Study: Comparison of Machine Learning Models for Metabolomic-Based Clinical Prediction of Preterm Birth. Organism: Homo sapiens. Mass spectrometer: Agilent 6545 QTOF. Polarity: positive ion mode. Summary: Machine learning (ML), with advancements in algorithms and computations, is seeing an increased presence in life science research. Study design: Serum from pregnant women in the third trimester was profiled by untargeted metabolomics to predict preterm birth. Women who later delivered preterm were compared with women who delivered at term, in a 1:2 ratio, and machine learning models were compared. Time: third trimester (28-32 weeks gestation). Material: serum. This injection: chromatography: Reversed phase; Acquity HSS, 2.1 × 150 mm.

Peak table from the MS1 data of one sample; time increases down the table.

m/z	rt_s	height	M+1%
433.271	552	5.2e2	-
512.216	552	8.6e2	-
290.639	553	1.4e3	-
564.305	553	1.3e3	28
615.381	553	9.2e2	-
324.141	553	1.6e3	-
410.757	553	1.6e3	-
242.117	553	1.4e3	28
365.171	553	1.4e3	25
445.279	553	1.3e3	26
407.777	553	7.4e2	-
427.268	553	6.5e2	-
319.187	554	1.9e3	19
337.234	554	1.3e3	-
593.367	555	1.3e3	56
410.256	555	3.4e3	16
797.521	555	1.0e3	46
278.175	555	6.7e2	-
615.882	555	5.7e2	-
397.254	555	1.2e3	-
511.286	556	6.1e2	-
311.218	556	5.2e2	-
317.171	556	6.9e2	-
265.178	556	5.6e2	-
439.229	556	2.0e3	23
445.198	556	5.6e2	-
153.591	557	6.2e2	-
388.242	557	3.2e3	11
305.208	558	2.3e3	18
571.355	558	1.8e3	56
279.098	558	3.2e3	-
753.495	558	2.3e3	35
325.198	558	3.2e3	20
388.744	559	1.3e3	-
280.102	559	5.6e2	-
651.410	559	5.2e2	59
279.156	560	8.0e2	-
431.297	560	3.4e3	25
679.459	560	2.7e3	30
366.229	560	1.1e3	-
549.341	561	2.6e3	53
546.864	561	6.6e2	63
383.166	561	5.7e2	-
516.305	561	1.9e3	24
266.638	561	1.7e3	-
365.171	562	1.3e3	-
516.336	562	5.8e2	-
267.140	562	5.4e2	-
336.164	563	6.7e2	37
415.210	563	1.5e3	24
524.850	564	7.9e2	-
550.344	564	5.7e2	-
321.202	564	5.7e2	-
170.097	564	1.1e3	-
231.159	564	5.9e2	-
227.083	564	5.3e2	-
527.329	564	3.4e3	49
511.287	564	6.1e2	-
506.318	565	7.1e2	-
197.594	565	5.8e2	-
347.218	565	5.6e2	-
439.264	565	6.9e2	-
265.213	565	5.4e2	-
439.229	566	2.3e3	19
157.576	566	8.3e2	-
353.228	566	6.1e2	-
227.101	566	5.5e2	-
291.156	566	2.1e3	14
234.185	566	1.0e3	-
336.195	566	3.9e3	44
259.168	566	2.5e3	17
220.133	566	2.1e3	-
551.383	566	1.6e3	32
573.364	566	1.5e3	37
217.159	566	1.5e3	-
418.164	566	1.5e3	29
228.101	566	1.1e3	-
502.838	566	1.1e3	-
453.276	566	8.5e2	67
419.146	566	5.6e2	-
525.352	566	5.5e2	-
298.177	567	3.3e3	20
178.088	567	1.7e3	27
360.147	567	1.1e3	-
315.681	567	9.1e2	45
231.174	567	8.2e2	-
57.069	567	7.9e2	-
421.117	567	6.0e2	-
434.149	567	6.0e2	-
401.173	567	2.8e3	22
258.080	567	1.3e3	-
299.106	567	6.7e2	-
228.601	567	5.7e2	-
303.155	567	5.3e2	-
485.145	567	2.8e3	19
367.208	567	1.1e3	-
503.339	567	8.0e2	-
463.163	568	5.5e2	-
305.208	568	2.0e3	-
478.292	568	7.2e2	-
